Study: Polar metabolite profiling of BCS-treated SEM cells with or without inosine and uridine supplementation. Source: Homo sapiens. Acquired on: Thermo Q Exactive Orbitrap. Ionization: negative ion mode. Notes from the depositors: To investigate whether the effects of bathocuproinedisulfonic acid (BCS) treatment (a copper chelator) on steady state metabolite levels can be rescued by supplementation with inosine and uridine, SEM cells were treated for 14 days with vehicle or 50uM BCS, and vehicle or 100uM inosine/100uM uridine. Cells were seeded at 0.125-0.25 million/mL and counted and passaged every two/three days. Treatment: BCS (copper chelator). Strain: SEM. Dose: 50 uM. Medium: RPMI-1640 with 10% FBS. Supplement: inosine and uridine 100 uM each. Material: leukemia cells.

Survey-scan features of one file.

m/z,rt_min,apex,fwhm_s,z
421.043,11.96,5.0e5,17,-
139.995,11.96,4.3e5,20,-
418.962,11.96,3.6e5,14,-
83.014,11.96,3.5e5,21,-
373.022,11.96,2.3e5,15,-
96.004,11.96,2.2e5,12,-
124.988,11.96,1.6e5,17,-
154.967,11.96,1.5e5,17,-
235.943,11.96,1.2e5,17,-
422.087,11.96,1.1e5,9,-
339.057,11.98,9.5e5,18,1
219.969,11.98,7.6e5,21,-
267.072,11.98,4.1e5,14,-
154.982,11.98,1.7e5,49,-
148.995,11.98,1.5e5,32,-
287.041,11.98,1.5e5,26,-
81.046,11.98,9.5e4,18,-
198.059,12.00,7.4e5,11,-
317.936,12.00,3.3e5,20,-
154.986,12.00,3.1e5,20,-
215.978,12.00,3.0e5,30,-
201.987,12.00,2.0e5,21,-
123.988,12.00,1.8e5,14,-
247.046,12.00,1.5e5,27,-
154.048,12.00,1.5e5,24,-
141.021,12.00,1.4e5,20,-
320.034,12.00,1.4e5,15,-
111.996,12.00,1.2e5,15,-
82.996,12.00,1.1e5,15,-
461.057,12.02,5.3e5,18,1
214.986,12.02,4.2e5,48,-
152.998,12.02,1.9e5,14,-
87.009,12.03,5.9e5,5,-
197.916,12.03,4.9e5,8,-
259.046,12.03,4.6e5,23,-
479.068,12.03,1.6e5,43,-
251.041,12.03,1.6e5,18,-
394.951,12.03,1.1e5,12,-
95.014,12.03,9.1e4,20,-
449.038,12.03,6.3e4,14,-
